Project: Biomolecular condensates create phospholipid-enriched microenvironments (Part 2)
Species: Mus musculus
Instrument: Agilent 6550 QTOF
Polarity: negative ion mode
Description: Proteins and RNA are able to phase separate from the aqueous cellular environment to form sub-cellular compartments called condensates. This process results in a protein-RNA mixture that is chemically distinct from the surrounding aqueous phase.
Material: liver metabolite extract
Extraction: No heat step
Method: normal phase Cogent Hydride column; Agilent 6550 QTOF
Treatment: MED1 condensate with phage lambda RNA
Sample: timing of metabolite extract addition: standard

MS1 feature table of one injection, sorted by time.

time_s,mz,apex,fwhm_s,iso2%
59,511.012,1.9e4,45,-
59,645.020,1.8e4,46,-
59,637.018,1.8e4,46,-
59,479.010,1.8e4,47,-
59,304.996,1.8e4,13,-
59,663.020,1.8e4,47,-
59,587.015,1.8e4,48,-
59,695.022,1.8e4,47,-
59,651.021,1.7e4,46,-
59,605.015,1.7e4,48,-
59,493.013,1.7e4,88,-
59,553.014,1.7e4,18,-
59,745.024,1.7e4,46,82
59,627.019,1.7e4,45,-
59,607.019,1.7e4,45,-
59,589.018,1.7e4,78,-
59,113.989,1.7e4,5,-
59,551.014,1.7e4,93,-
59,569.015,1.7e4,46,-
59,571.016,1.7e4,80,-
59,623.014,1.7e4,47,-
59,649.017,1.7e4,64,-
59,755.024,1.7e4,5,-
59,659.023,1.7e4,45,-
59,669.023,1.7e4,47,-
59,655.018,1.7e4,77,-
59,369.002,1.7e4,7,-
59,665.021,1.6e4,77,-
59,699.020,1.6e4,47,-
59,543.016,1.6e4,84,-
59,601.018,1.6e4,79,-
59,673.019,1.6e4,46,-
59,629.017,1.6e4,46,-
59,707.025,1.6e4,47,-
59,713.021,1.6e4,47,-
59,519.012,1.6e4,88,-
59,421.003,1.6e4,6,-
59,597.016,1.6e4,46,-
59,641.016,1.6e4,47,-
59,477.004,1.6e4,6,-
59,547.013,1.6e4,87,-
59,579.014,1.6e4,47,-
59,683.022,1.6e4,78,-
59,593.018,1.6e4,82,-
59,701.021,1.6e4,46,-
59,527.011,1.6e4,47,-
59,633.019,1.6e4,46,-
59,733.024,1.6e4,47,-
59,711.021,1.6e4,74,-
59,715.024,1.6e4,46,-
59,515.014,1.6e4,90,-
59,639.021,1.6e4,45,-
59,725.021,1.5e4,21,-
59,394.996,1.5e4,5,-
59,609.017,1.5e4,81,-
59,647.019,1.5e4,46,-
59,789.028,1.5e4,46,-
59,703.022,1.5e4,76,-
59,615.018,1.5e4,79,-
59,741.025,1.5e4,76,-
59,671.024,1.5e4,74,-
59,347.998,1.5e4,4,-
59,521.013,1.5e4,78,-
59,773.026,1.5e4,46,-
59,653.024,1.5e4,20,-
59,483.012,1.5e4,47,-
59,507.014,1.4e4,79,-
59,439.009,1.4e4,10,-
59,355.002,1.4e4,5,-
59,777.027,1.4e4,24,-
59,801.025,1.4e4,69,-
59,457.012,1.4e4,19,-
59,805.029,1.4e4,6,-
59,821.029,1.4e4,58,-
59,797.028,1.4e4,64,-
59,749.023,1.3e4,63,-
59,548.019,1.3e4,26,-
59,236.999,1.3e4,5,-
59,791.028,1.3e4,4,-
59,833.029,1.3e4,31,-
59,638.024,1.3e4,14,-
59,782.030,1.3e4,6,-
59,556.018,1.3e4,9,-
59,606.020,1.3e4,7,-
59,702.028,1.2e4,7,-
59,714.030,1.2e4,9,-
59,732.030,1.2e4,8,-
59,686.024,1.2e4,14,-
60,80.965,4.6e4,9,-
60,335.002,3.0e4,10,-
60,352.996,2.8e4,11,-
60,417.007,2.8e4,9,-
60,268.992,2.6e4,9,-
60,481.012,2.5e4,43,-
60,531.299,2.4e4,4,-
60,320.990,2.3e4,4,-
60,399.009,2.3e4,44,-
60,201.039,2.3e4,5,-
60,183.033,2.1e4,9,-
60,185.027,2.1e4,7,-
60,777.372,2.0e4,6,-
60,1036.006,2.0e4,29,-
60,537.013,2.0e4,46,-
60,431.010,2.0e4,46,-
60,379.004,1.8e4,89,-
60,429.008,1.7e4,46,-
60,387.006,1.7e4,34,-
60,463.013,1.7e4,46,-
60,497.012,1.7e4,46,-
60,465.010,1.7e4,46,-
60,611.017,1.6e4,46,-
60,739.025,1.6e4,78,-
60,461.013,1.6e4,45,-
60,565.015,1.6e4,84,-
60,292.988,1.6e4,11,-
60,635.030,1.6e4,19,-
60,625.020,1.6e4,47,-
60,583.016,1.6e4,78,-
60,411.010,1.6e4,84,-
60,501.013,1.6e4,28,-
60,603.016,1.6e4,78,-
60,643.019,1.6e4,78,-
60,471.010,1.5e4,19,-
60,397.004,1.5e4,41,-
60,577.016,1.5e4,76,-
60,325.000,1.5e4,37,-
60,361.010,1.5e4,17,-
60,381.005,1.5e4,8,-
60,275.000,1.5e4,7,-
60,475.013,1.5e4,87,-
60,208.986,1.5e4,8,-
60,225.002,1.5e4,11,-
60,301.002,1.5e4,4,-
60,414.997,1.5e4,12,-
60,313.001,1.4e4,6,-
60,312.010,1.4e4,28,-
60,383.010,1.4e4,8,-
60,292.008,1.4e4,5,-
60,612.022,1.4e4,9,-
60,516.018,1.4e4,46,-
60,445.006,1.4e4,77,-
60,735.026,1.3e4,5,-
60,538.018,1.3e4,10,-
60,706.025,1.3e4,9,-
60,688.025,1.3e4,21,-
60,580.020,1.3e4,14,-
60,602.024,1.3e4,10,-
60,618.022,1.3e4,12,-
60,218.006,1.3e4,13,-
60,562.020,1.3e4,6,-
60,608.026,1.3e4,11,-
60,724.028,1.2e4,7,-
60,240.997,1.2e4,11,-
61,235.954,3.3e4,13,-
61,567.298,2.2e4,11,-
61,287.002,2.1e4,46,-
61,658.040,1.9e4,14,-
61,691.019,1.8e4,46,-
61,529.012,1.7e4,79,-
61,433.010,1.6e4,85,-
61,416.006,1.6e4,8,-
61,451.010,1.5e4,88,-
61,499.101,1.4e4,11,-
61,443.012,1.4e4,14,-
61,466.016,1.4e4,77,-
61,413.007,1.4e4,7,-
61,570.021,1.3e4,9,-
61,692.023,1.3e4,13,-
61,598.021,1.3e4,8,-
61,425.011,1.3e4,10,-
61,331.004,1.3e4,6,-
62,218.988,4.5e4,67,-
62,270.987,3.9e4,32,-
62,157.955,2.9e4,12,-
62,374.050,2.9e4,16,-
62,238.983,2.9e4,13,-
62,252.884,2.5e4,12,-
62,255.089,2.5e4,8,-
62,463.101,2.3e4,16,-
62,685.018,1.9e4,46,-
62,360.000,1.8e4,19,-
62,297.003,1.8e4,13,-
62,351.008,1.8e4,12,-
62,322.037,1.7e4,6,-
62,213.044,1.7e4,8,-
62,483.151,1.6e4,9,-
62,656.032,1.6e4,19,-
62,264.998,1.6e4,17,-
62,535.013,1.5e4,13,-
62,503.010,1.5e4,17,-
62,602.275,1.5e4,6,-
62,374.010,1.5e4,24,-
62,418.021,1.4e4,4,-
62,489.012,1.4e4,81,-
63,241.073,4.5e4,7,-
63,216.854,3.9e4,6,-
63,254.882,3.0e4,12,-
63,238.980,2.5e4,10,-
63,443.920,2.5e4,13,-
63,363.006,2.1e4,9,-
63,674.032,1.8e4,19,-
63,403.009,1.7e4,14,-
63,199.025,1.7e4,5,-
63,424.011,1.4e4,7,-
64,405.019,4.4e4,14,-
64,100.934,3.8e4,25,-
64,195.906,3.2e4,7,-
64,132.923,3.1e4,24,-
64,231.995,2.6e4,14,-
64,114.934,2.5e4,7,-
64,200.004,2.2e4,16,-
64,213.008,2.2e4,8,-
64,607.131,2.1e4,12,-
64,300.997,1.7e4,7,-
64,223.025,1.4e4,13,-
64,324.012,1.3e4,6,-
64,676.028,1.3e4,13,-
65,94.995,4.3e4,12,-
65,140.986,3.3e4,14,-
65,329.032,2.8e4,11,-
65,309.103,2.7e4,13,-
65,363.181,2.6e4,14,-
65,349.097,2.2e4,14,-
65,334.063,1.8e4,14,-
65,202.998,1.8e4,27,-
65,694.027,1.3e4,21,-
66,696.023,2.7e4,17,81
66,857.270,2.2e4,5,-
66,373.085,1.9e4,16,-
66,828.317,1.9e4,5,-
66,268.012,1.3e4,10,-
67,234.005,2.2e4,25,-
67,419.078,1.9e4,21,-
67,649.069,1.6e4,18,-
68,117.019,3.3e4,15,-
68,122.976,2.3e4,15,-
68,433.068,2.1e4,21,-
68,620.023,1.2e4,9,-
68,322.032,1.2e4,6,-
69,234.997,2.2e4,47,-
69,313.064,1.8e4,14,-
69,339.010,1.7e4,46,-
69,350.011,1.4e4,36,-
69,229.001,1.4e4,11,-
69,217.021,1.3e4,7,-
70,200.991,2.0e4,10,-
70,817.502,1.8e4,5,-
70,819.515,1.7e4,4,-
70,499.014,1.5e4,10,-
70,767.025,1.4e4,35,-
70,416.016,1.4e4,71,-
70,690.023,1.3e4,13,-
70,817.029,1.3e4,16,-
70,815.028,1.3e4,20,-
70,598.021,1.2e4,19,-
70,879.035,1.2e4,6,-
71,435.083,4.4e4,16,-
71,416.088,2.4e4,13,-
71,422.229,2.2e4,4,-
71,340.043,1.6e4,10,-
71,487.237,1.6e4,8,-
71,799.130,1.5e4,11,-
71,325.046,1.4e4,6,-
71,777.372,1.3e4,5,-
71,245.103,1.3e4,6,-
71,877.031,1.3e4,12,-
71,853.029,1.2e4,10,-
71,700.026,1.2e4,20,-
71,714.027,1.2e4,10,-
72,317.038,3.5e4,10,-
72,348.015,1.9e4,10,-
72,264.996,1.8e4,25,-
72,351.048,1.6e4,7,-
72,353.007,1.5e4,6,-
72,729.024,1.4e4,46,-
72,434.013,1.4e4,34,-
72,303.002,1.4e4,16,-
72,793.027,1.3e4,18,-
72,809.030,1.3e4,26,-
72,839.030,1.2e4,36,-
72,594.020,1.2e4,10,-
72,831.027,1.2e4,16,-
72,375.007,1.2e4,12,-
72,837.029,1.2e4,27,-
72,498.020,1.2e4,35,-
72,869.031,1.1e4,9,-
73,790.379,3.0e4,9,-
73,135.971,2.0e4,29,-
73,126.905,1.9e4,18,-
73,391.093,1.8e4,13,-
73,450.102,1.5e4,9,-
73,289.005,1.5e4,37,-
73,771.028,1.4e4,34,-
73,811.026,1.3e4,21,-
73,803.028,1.3e4,19,-
73,845.028,1.3e4,24,-
73,484.014,1.2e4,22,-
73,859.033,1.2e4,12,-
73,889.032,1.1e4,9,-
74,431.088,2.9e4,15,-
74,173.057,2.7e4,18,-
74,508.046,2.3e4,13,-
74,302.017,1.9e4,8,-
74,351.011,1.9e4,36,-
74,755.024,1.4e4,54,-
74,765.026,1.4e4,63,-
74,825.027,1.3e4,34,-
74,174.041,1.3e4,9,-
74,791.028,1.3e4,36,-
74,823.029,1.3e4,17,-
74,301.002,1.2e4,10,-
74,240.976,1.2e4,12,-
74,851.027,1.2e4,34,-
74,857.032,1.2e4,13,-
75,218.079,3.4e4,21,-
75,328.169,2.8e4,23,-
75,89.025,2.6e4,21,-
75,375.985,2.3e4,7,-
75,393.995,2.3e4,7,-
75,330.162,1.7e4,15,-
75,435.010,1.6e4,14,-
75,285.999,1.5e4,41,-
75,539.016,1.4e4,79,-
75,807.028,1.4e4,37,-
75,247.094,1.4e4,16,-
75,735.024,1.4e4,34,-
75,805.026,1.3e4,44,-
75,669.629,1.2e4,8,-
76,692.339,2.8e4,4,-
76,222.951,2.0e4,17,-
76,613.568,1.7e4,30,-
76,599.552,1.6e4,30,-
76,533.014,1.6e4,81,-
76,641.599,1.5e4,11,-
76,627.581,1.5e4,27,-
76,270.003,1.4e4,25,-
76,635.017,1.4e4,14,-
76,215.067,1.3e4,11,-
76,320.004,1.3e4,12,-
76,630.023,1.2e4,6,-
76,655.614,1.2e4,4,-
76,871.032,1.2e4,14,-
76,903.334,4.5e4,8,-
76,714.300,4.3e4,5,-
76,809.563,4.0e4,6,44
76,965.278,1.7e4,6,-
76,262.999,1.5e4,9,-
76,272.002,1.5e4,34,-
76,963.280,1.5e4,6,-
76,319.002,1.4e4,10,-
76,439.008,1.2e4,7,-
78,658.238,2.4e4,4,-
78,426.993,2.3e4,47,-
78,718.258,2.2e4,6,-
78,746.287,2.2e4,7,-
78,268.993,2.2e4,26,-
78,280.989,2.1e4,19,-
78,549.010,2.1e4,28,-
78,331.002,1.4e4,24,-
78,421.009,1.4e4,16,-
78,653.019,1.4e4,27,-
78,402.008,1.3e4,24,-
78,383.008,1.3e4,20,-
78,841.032,1.3e4,11,-
78,580.020,1.2e4,11,-
78,612.022,1.1e4,6,-
78,935.319,3.0e4,7,50
78,485.002,2.2e4,25,-
78,931.035,1.7e4,9,-
78,357.006,1.7e4,91,-
78,437.002,1.6e4,5,-
78,585.013,1.5e4,74,-
78,503.000,1.5e4,7,-
78,138.891,1.5e4,17,-
78,196.986,1.4e4,39,-
78,375.001,1.4e4,15,-
78,614.021,1.2e4,13,-
80,376.990,3.8e4,68,-
80,801.990,3.7e4,4,-
80,621.305,3.4e4,5,-
80,495.303,2.4e4,4,-
80,405.009,2.2e4,24,-
80,403.004,2.0e4,10,-
80,517.007,2.0e4,26,-
80,535.008,1.8e4,63,-
80,407.007,1.8e4,25,-
80,274.998,1.6e4,23,-
80,323.003,1.6e4,32,-
80,421.002,1.5e4,11,-
80,915.033,1.3e4,5,-
80,913.034,1.2e4,14,-
80,564.344,3.9e4,7,-
80,129.020,3.1e4,17,-
80,481.222,2.8e4,4,-
80,435.002,2.4e4,103,-
80,499.010,2.1e4,78,-
80,452.998,1.9e4,19,-
80,292.993,1.7e4,9,-
80,212.996,1.5e4,17,-
80,508.032,1.2e4,22,-
